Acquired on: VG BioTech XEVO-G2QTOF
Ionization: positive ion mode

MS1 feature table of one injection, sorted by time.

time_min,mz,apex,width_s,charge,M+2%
12.56,429.242,4.6e2,4,-,-
12.56,199.182,2.8e2,1,-,-
12.56,280.249,2.9e2,1,-,-
12.57,236.025,4.6e2,1,-,-
12.57,104.106,4.4e2,1,-,-
12.57,149.023,2.6e2,1,-,-
12.57,290.073,3.8e2,1,-,-
12.57,158.096,3.1e2,1,-,-
12.58,130.159,4.6e2,3,-,-
12.58,375.212,4.3e2,2,-,-
12.58,290.077,3.2e2,2,-,-
12.58,238.026,2.7e2,2,-,-
12.58,192.984,3.2e2,2,-,-
12.58,192.988,4.0e2,2,-,-
12.58,231.101,3.2e2,3,-,-
12.58,485.300,2.8e2,0,-,-
12.59,105.954,6.1e2,2,-,-
12.59,245.113,4.5e2,2,-,-
12.59,233.078,3.5e2,1,-,-
12.59,130.162,3.5e2,2,-,-
12.59,162.996,2.9e2,1,-,-
12.59,391.284,2.8e2,3,-,-
12.59,206.017,2.8e2,1,-,-
12.59,327.074,2.7e2,0,-,-
12.59,368.306,5.0e2,1,-,-
12.60,236.029,5.4e2,4,-,-
12.60,158.098,2.9e2,2,-,-
12.61,485.304,3.5e2,1,-,-
12.61,196.065,2.8e2,1,-,-
12.61,236.169,2.7e2,2,-,-
12.61,429.250,2.7e2,1,-,-
12.61,174.130,4.9e2,2,-,-
12.61,368.300,3.7e2,3,-,-
12.61,139.915,3.4e2,4,-,-
12.61,272.192,2.6e2,3,-,-
12.62,429.239,3.6e2,3,-,-
12.62,234.019,4.6e2,2,-,-
12.63,102.129,3.9e2,1,-,-
12.63,375.209,3.9e2,1,-,-
12.63,182.188,3.3e2,1,-,-
12.63,173.079,3.3e2,1,-,-
12.63,359.241,4.8e2,3,-,-
12.63,399.308,2.7e2,1,-,-
12.64,315.180,2.9e2,1,-,-
12.64,102.090,3.6e2,1,-,-
12.64,257.144,2.6e2,0,-,-
12.64,413.267,3.7e2,1,-,-
12.65,158.097,2.8e2,1,-,-
12.65,231.101,2.6e2,1,-,-
12.65,139.915,3.3e2,4,-,-
12.66,217.105,4.5e2,1,-,-
12.66,258.900,3.0e2,2,-,-
12.67,234.016,2.8e2,1,-,-
12.67,215.125,5.8e2,4,-,-
12.67,102.127,3.6e2,2,-,-
12.67,174.128,4.4e2,2,-,-
12.67,190.911,2.6e2,1,-,-
12.68,171.148,3.0e2,2,-,-
12.68,233.078,2.7e2,1,-,-
12.68,217.106,3.6e2,1,-,-
12.68,287.161,6.2e2,5,-,-
12.68,170.096,3.0e2,1,-,-
12.69,245.116,5.6e2,3,-,-
12.69,375.222,5.8e2,1,-,-
12.70,280.247,2.8e2,1,-,-
12.70,258.896,3.1e2,1,-,-
12.70,187.127,2.9e2,3,-,-
12.70,238.205,2.8e2,2,-,-
12.70,290.845,4.3e2,1,-,-
12.71,139.917,3.8e2,1,-,-
12.71,170.094,2.7e2,2,-,-
12.71,289.144,3.4e2,1,-,-
12.71,375.217,5.0e2,1,1,-
12.71,171.147,3.6e2,1,-,-
12.72,206.889,4.7e2,1,-,-
12.72,251.184,3.1e2,1,-,-
12.73,190.915,5.1e2,1,-,-
12.73,290.849,4.2e2,2,-,-
12.73,422.317,3.2e2,1,-,-
12.73,280.253,2.8e2,3,-,-
12.73,249.205,5.7e2,1,-,-
12.74,206.885,5.4e2,2,-,-
12.74,139.916,3.6e2,3,-,-
12.74,429.242,6.0e2,1,-,-
12.74,280.250,4.2e2,2,-,-
12.74,251.188,4.7e2,1,-,-
12.74,231.099,4.7e2,1,-,-
12.74,258.901,3.4e2,1,-,-
12.75,206.892,2.8e2,1,-,-
12.75,245.115,5.2e2,4,-,-
12.75,274.876,5.1e2,1,-,-
12.75,195.127,2.7e2,1,-,-
12.75,274.872,5.4e2,3,-,-
12.75,215.129,3.5e2,2,-,-
12.76,429.237,4.3e2,1,-,-
12.76,174.128,4.2e2,1,-,-
12.76,750.525,3.4e2,3,-,-
12.76,217.109,3.2e2,1,-,-
12.76,190.914,5.5e2,2,-,-
12.76,238.200,2.8e2,2,-,-
12.76,429.251,5.8e2,1,-,-
12.76,215.126,4.7e2,3,-,-
12.76,694.498,3.7e2,3,-,-
12.76,229.143,3.1e2,1,-,-
12.76,170.095,2.9e2,1,-,-
12.77,233.080,3.5e2,1,-,-
12.77,290.845,3.4e2,1,-,-
12.77,231.104,2.9e2,1,-,-
12.77,280.247,3.2e2,1,-,-
12.77,171.150,4.5e2,2,-,-
12.77,251.186,3.7e2,1,-,-
12.78,244.027,3.6e2,1,-,-
12.78,145.981,3.8e2,1,-,-
12.78,167.525,3.4e2,1,-,-
12.78,249.001,3.1e2,1,-,-
12.78,190.984,2.7e2,1,-,-
12.78,236.031,2.7e2,1,-,-
12.78,462.828,2.6e2,1,-,-
12.78,195.123,5.7e2,1,-,-
12.78,125.971,5.4e2,0,-,-
12.78,490.821,4.8e2,1,-,-
12.78,147.953,4.8e2,1,-,-
12.78,234.023,4.3e2,1,-,-
12.78,182.023,4.2e2,1,-,-
12.78,158.096,4.2e2,1,-,-
12.78,453.789,4.6e2,2,-,-
12.78,186.018,3.6e2,2,-,-
12.78,101.072,2.9e2,1,-,-
12.78,354.930,4.9e2,1,-,-
12.78,453.781,3.3e2,1,-,-
12.79,345.923,3.1e2,1,-,-
12.79,295.883,4.9e2,1,-,-
12.79,334.913,3.7e2,1,-,-
12.79,190.975,3.2e2,1,-,-
12.79,332.924,2.9e2,1,-,-
12.79,315.931,2.7e2,1,-,-
12.79,408.816,2.6e2,1,-,-
12.79,303.895,6.1e2,1,-,-
12.79,202.998,5.1e2,1,-,-
12.79,151.035,4.7e2,1,-,-
12.79,158.987,4.7e2,1,-,-
12.79,113.518,4.4e2,2,-,-
12.79,138.980,4.2e2,1,-,-
12.79,172.987,4.2e2,1,-,-
12.79,265.893,2.9e2,1,-,-
12.79,125.974,2.6e2,1,-,-
12.79,313.909,5.8e2,1,-,-
12.79,303.900,5.7e2,1,-,-
12.79,286.899,5.0e2,1,-,-
12.79,332.913,3.8e2,2,-,-
12.79,244.023,3.8e2,0,-,-
12.79,125.986,3.3e2,2,-,-
12.79,100.012,2.9e2,1,-,-
12.79,167.013,4.0e2,1,-,-
12.79,102.034,3.9e2,1,-,-
12.79,301.887,3.7e2,1,-,-
12.79,159.005,2.7e2,1,-,-
12.79,113.515,2.7e2,1,-,-
12.80,147.079,4.9e2,1,-,-
12.80,260.888,4.4e2,2,-,-
12.80,156.967,3.6e2,1,-,-
12.80,300.912,3.5e2,1,-,-
12.80,462.828,3.0e2,2,-,-
12.80,159.008,2.7e2,2,-,-
12.80,308.887,3.6e2,2,-,-
12.80,297.893,3.6e2,1,-,-
12.80,494.804,3.5e2,1,-,-
12.80,180.968,2.7e2,1,-,-
12.80,202.995,2.7e2,1,-,-
12.80,115.963,5.3e2,1,-,-
12.80,180.003,4.1e2,1,-,-
12.80,166.990,2.7e2,1,-,-
12.80,183.963,6.1e2,3,-,-
12.80,271.890,4.6e2,1,-,-
12.80,272.904,3.6e2,1,-,-
12.80,273.895,4.4e2,1,-,-
12.80,301.892,4.3e2,1,-,-
12.80,148.060,3.4e2,1,-,-
12.80,172.976,2.7e2,4,-,-
12.81,149.988,6.2e2,2,-,-
12.81,201.976,5.4e2,2,-,-
12.81,494.813,3.7e2,1,-,-
12.81,179.998,3.3e2,2,-,-
12.81,138.995,5.0e2,1,-,-
12.81,184.961,4.8e2,1,-,-
12.81,126.970,4.7e2,1,-,-
12.81,158.002,4.2e2,2,-,-
12.81,204.969,3.5e2,1,-,-
12.81,258.867,3.2e2,1,-,-
12.81,168.483,3.1e2,1,-,-
12.81,158.004,5.8e2,3,-,-
12.81,299.912,3.4e2,1,-,-
12.81,302.904,5.0e2,1,-,-
12.81,241.886,4.1e2,1,-,-
12.81,168.000,4.5e2,1,-,-
12.81,200.972,3.3e2,3,-,-
12.81,125.965,2.9e2,2,-,-
12.81,297.898,2.9e2,1,-,-
12.81,132.531,2.7e2,1,-,-
12.81,175.122,4.3e2,1,-,-
